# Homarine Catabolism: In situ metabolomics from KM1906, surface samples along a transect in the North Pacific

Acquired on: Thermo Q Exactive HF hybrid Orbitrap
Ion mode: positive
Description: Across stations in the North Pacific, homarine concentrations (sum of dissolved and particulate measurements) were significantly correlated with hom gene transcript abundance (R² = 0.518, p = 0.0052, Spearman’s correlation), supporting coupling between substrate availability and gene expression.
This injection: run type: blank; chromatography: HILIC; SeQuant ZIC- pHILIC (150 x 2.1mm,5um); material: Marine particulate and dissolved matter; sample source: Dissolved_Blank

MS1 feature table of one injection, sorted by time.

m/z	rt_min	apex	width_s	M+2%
258.916	19.79	1.6e4	18	-
420.332	19.82	1.8e4	60	-
151.097	19.89	2.1e4	34	-
159.149	19.89	1.9e4	93	-
380.859	19.89	1.6e4	24	-
61.049	19.90	2.1e4	38	-
188.128	19.93	1.8e4	50	-
398.913	19.93	1.7e4	12	-
141.051	19.95	7.0e4	40	-
198.950	19.95	1.8e4	120	-
219.983	19.95	1.6e4	20	-
170.154	19.96	1.6e4	32	-
127.112	19.96	1.6e4	19	-
354.994	20.03	1.8e4	54	-
318.900	20.04	1.9e4	70	-
171.960	20.04	1.7e4	76	-
96.045	20.06	8.7e4	8	-
120.056	20.06	6.0e4	10	-
159.022	20.06	5.9e4	8	-
127.073	20.06	4.8e4	14	-
123.056	20.06	4.6e4	24	-
107.061	20.06	2.7e4	10	-
294.973	20.06	2.3e4	132	-
333.056	20.06	2.2e4	23	-
232.114	20.06	2.1e4	18	-
148.112	20.06	2.1e4	41	-
144.081	20.06	1.9e4	22	-
84.081	20.06	1.9e4	17	-
84.058	20.06	1.8e4	18	-
111.067	20.07	8.1e4	177	-
97.040	20.07	8.1e4	13	-
85.052	20.07	6.5e4	14	-
69.045	20.07	4.0e4	15	-
70.041	20.07	2.5e4	19	-
97.051	20.07	2.3e4	19	-
374.857	20.07	1.8e4	5	-
128.144	20.07	1.7e4	7	-
96.056	20.09	6.5e4	10	-
228.105	20.09	2.6e4	11	-
233.123	20.09	2.2e4	38	-
135.067	20.09	1.9e4	34	-
86.097	20.10	2.7e4	10	-
125.082	20.10	1.8e4	24	-
111.081	20.10	1.8e4	34	-
113.060	20.10	1.6e4	61	-
113.046	20.12	2.2e4	17	-
153.077	20.12	1.8e4	52	-
216.160	20.12	1.8e4	67	-
108.045	20.14	1.9e4	27	-
174.113	20.14	1.7e4	56	-
469.939	20.17	2.0e4	69	-
111.040	20.17	1.8e4	17	-
67.042	20.21	1.9e4	21	-
127.087	20.21	1.6e4	82	-
124.042	20.23	3.3e4	30	-
165.068	20.23	1.9e4	33	-
213.077	20.23	1.8e4	47	-
424.264	20.23	1.6e4	17	-
105.034	20.24	2.3e4	39	-
214.906	20.24	2.1e4	13	-
127.076	20.24	1.9e4	181	-
380.859	20.24	1.8e4	29	-
280.163	20.26	1.8e4	9	-
230.140	20.26	1.7e4	12	-
338.870	20.26	1.7e4	42	-
128.093	20.29	1.8e4	78	-
176.962	20.29	1.6e4	47	-
416.374	20.31	1.9e4	44	-
164.971	20.32	1.9e4	94	-
139.076	20.32	1.8e4	84	-
220.932	20.32	1.8e4	31	-
298.902	20.32	1.7e4	12	-
404.859	20.32	1.7e4	6	-
125.096	20.32	1.6e4	11	-
200.968	20.34	2.1e4	73	-
211.097	20.34	2.1e4	33	-
82.014	20.35	2.5e4	7	-
234.116	20.35	1.6e4	8	-
77.039	20.38	6.4e4	97	-
91.030	20.40	1.9e4	51	-
255.116	20.41	1.6e4	45	-
420.332	20.43	1.6e4	52	-
256.984	20.45	2.6e4	43	-
496.872	20.45	2.4e4	67	-
210.930	20.45	2.0e4	32	-
170.154	20.45	1.6e4	22	-
140.107	20.45	1.6e4	31	-
185.117	20.45	1.6e4	62	-
302.882	20.46	1.7e4	29	-
335.945	20.48	1.8e4	65	-
492.324	20.49	1.8e4	5	-
111.039	20.49	1.7e4	17	-
232.114	20.51	2.2e4	16	-
67.042	20.51	1.9e4	12	-
374.857	20.52	1.6e4	20	-
236.898	20.54	1.8e4	120	-
207.018	20.54	1.6e4	36	-
115.051	20.55	1.8e4	20	-
214.906	20.55	1.7e4	55	-
404.859	20.55	1.7e4	6	-
198.906	20.55	1.7e4	6	-
149.117	20.57	1.6e4	32	-
139.076	20.58	1.6e4	21	-
338.870	20.60	2.0e4	20	-
174.113	20.62	1.6e4	25	-
143.011	20.63	1.6e4	133	-
178.986	20.65	2.6e4	82	-
183.102	20.68	1.6e4	34	-
274.274	20.71	1.8e4	96	-
71.050	20.71	1.6e4	47	-
211.062	20.71	1.6e4	14	-
141.051	20.72	6.8e4	24	-
380.859	20.72	1.9e4	17	-
212.212	20.74	2.3e4	35	-
333.056	20.74	2.0e4	23	-
492.324	20.74	1.7e4	53	-
109.076	20.74	1.6e4	55	-
179.064	20.74	1.6e4	78	-
298.910	20.75	1.9e4	20	-
309.041	20.77	1.8e4	49	-
115.051	20.77	1.7e4	10	-
195.975	20.77	1.7e4	9	-
179.011	20.77	1.7e4	10	-
506.853	20.77	1.6e4	24	-
316.189	20.79	2.4e4	12	-
233.968	20.79	2.2e4	123	-
218.985	20.80	2.1e4	107	-
171.102	20.80	1.9e4	95	-
404.859	20.80	1.7e4	11	-
158.118	20.82	1.7e4	33	-
338.870	20.82	1.7e4	16	-
232.114	20.85	1.7e4	10	-
70.041	20.85	1.6e4	25	-
411.056	20.85	1.6e4	25	-
300.977	20.86	1.6e4	9	-
136.022	20.91	5.9e4	536	-
280.163	20.91	1.9e4	22	-
108.081	20.91	1.7e4	40	-
258.916	20.91	1.6e4	29	-
346.982	20.93	3.6e4	51	-
195.975	20.93	1.8e4	6	-
182.165	20.93	1.6e4	6	-
217.950	20.94	2.2e4	97	-
73.066	20.94	1.9e4	104	-
352.922	20.94	1.7e4	33	-
157.086	20.96	1.7e4	17	-
416.374	20.96	1.6e4	19	-
214.984	20.97	1.6e4	9	-
176.962	20.99	1.6e4	32	-
322.867	21.00	2.0e4	27	-
141.051	21.02	6.6e4	5	-
280.984	21.02	2.0e4	70	-
353.906	21.02	1.7e4	9	-
142.061	21.03	6.1e4	71	-
230.175	21.03	1.9e4	33	-
170.154	21.03	1.9e4	20	-
355.369	21.03	1.8e4	30	-
214.255	21.03	1.7e4	10	-
340.268	21.03	1.6e4	21	-
149.117	21.05	1.9e4	17	-
97.065	21.06	1.9e4	10	-
300.977	21.06	1.8e4	10	-
61.049	21.08	1.7e4	16	-
447.926	21.10	1.8e4	23	-
298.902	21.10	1.8e4	22	-
151.112	21.11	1.8e4	141	-
156.102	21.11	1.6e4	9	-
227.270	21.13	2.2e4	98	-
126.053	21.13	1.7e4	16	-
219.983	21.13	1.6e4	10	-
414.837	21.14	2.2e4	20	-
124.041	21.16	2.9e4	41	-
374.857	21.16	1.8e4	25	-
212.165	21.17	1.8e4	63	-
171.960	21.17	1.8e4	52	-
379.901	21.17	1.6e4	32	-
179.011	21.19	1.9e4	51	-
94.046	21.22	2.0e4	20	-
195.975	21.22	1.7e4	20	-
181.939	21.24	4.0e4	24	-
304.248	21.24	2.0e4	87	-
380.859	21.24	1.8e4	17	-
73.077	21.24	1.7e4	15	-
128.144	21.24	1.6e4	4	-
336.860	21.25	2.7e4	26	-
257.968	21.27	2.0e4	97	-
411.056	21.27	1.6e4	20	-
222.966	21.28	2.3e4	22	-
122.097	21.30	1.9e4	23	-
230.140	21.30	1.7e4	52	-
232.114	21.30	1.7e4	12	-
102.034	21.30	1.7e4	12	-
259.916	21.31	2.5e4	24	-
183.940	21.34	2.2e4	18	-
352.922	21.34	1.7e4	15	-
159.157	21.34	1.6e4	20	-
482.837	21.36	1.7e4	7	-
239.932	21.36	1.6e4	63	-
72.045	21.38	2.1e4	30	-
479.863	21.39	2.1e4	71	-
163.033	21.39	1.7e4	62	-
125.091	21.39	1.6e4	32	-
125.082	21.41	1.7e4	62	-
620.846	21.41	1.6e4	16	-
113.060	21.42	1.8e4	58	-
233.122	21.44	1.9e4	22	-
139.075	21.44	1.9e4	55	-
211.170	21.45	2.1e4	11	-
107.061	21.45	2.0e4	7	-
70.041	21.45	1.9e4	20	-
227.272	21.45	1.8e4	5	-
289.249	21.45	1.8e4	46	-
169.122	21.47	2.4e4	80	-
185.117	21.47	1.9e4	36	-
279.903	21.47	1.7e4	76	-
215.164	21.47	1.7e4	13	-
202.144	21.47	1.7e4	109	-
280.984	21.48	2.3e4	29	-
108.081	21.48	1.7e4	31	-
280.911	21.48	1.6e4	19	-
77.039	21.50	5.4e4	47	-
213.077	21.50	2.0e4	37	-
153.077	21.51	2.1e4	46	-
358.878	21.51	1.8e4	34	-
469.939	21.51	1.6e4	16	-
165.068	21.53	1.6e4	51	-
67.042	21.55	2.0e4	7	-
232.114	21.56	1.8e4	16	-
149.117	21.56	1.7e4	39	-
170.118	21.56	1.6e4	27	-
84.045	21.56	1.6e4	7	-
502.880	21.58	1.9e4	89	-
178.903	21.58	1.7e4	73	-
261.144	21.59	2.6e4	163	-
213.160	21.59	2.1e4	22	-
313.996	21.59	1.8e4	115	-
352.922	21.59	1.7e4	21	-
447.926	21.59	1.7e4	15	-
87.067	21.61	1.7e4	42	-
172.133	21.62	1.8e4	19	-
94.046	21.64	1.7e4	17	-
280.911	21.64	1.7e4	8	-
301.885	21.64	1.6e4	11	-
340.916	21.65	2.1e4	12	-
198.950	21.65	1.9e4	12	-
182.027	21.65	1.6e4	9	-
335.979	21.67	1.9e4	42	-
178.123	21.67	1.7e4	67	-
102.055	21.67	1.6e4	14	-
124.044	21.68	1.8e4	10	-
170.154	21.68	1.7e4	20	-
210.196	21.68	1.7e4	30	-
157.086	21.70	1.8e4	14	-
101.080	21.72	1.7e4	32	-
85.077	21.75	5.0e4	9	-
143.107	21.76	1.7e4	127	-
213.278	21.79	2.5e4	33	-
266.915	21.79	1.8e4	24	-
240.143	21.81	1.8e4	12	-
379.901	21.82	1.7e4	6	-
139.112	21.82	1.7e4	7	-
404.859	21.82	1.6e4	12	-
522.824	21.86	2.0e4	54	-
416.374	21.86	1.6e4	13	-
94.046	21.89	2.0e4	7	-
246.923	21.90	2.1e4	21	-
420.332	21.90	1.7e4	52	-
165.068	21.92	1.7e4	7	-
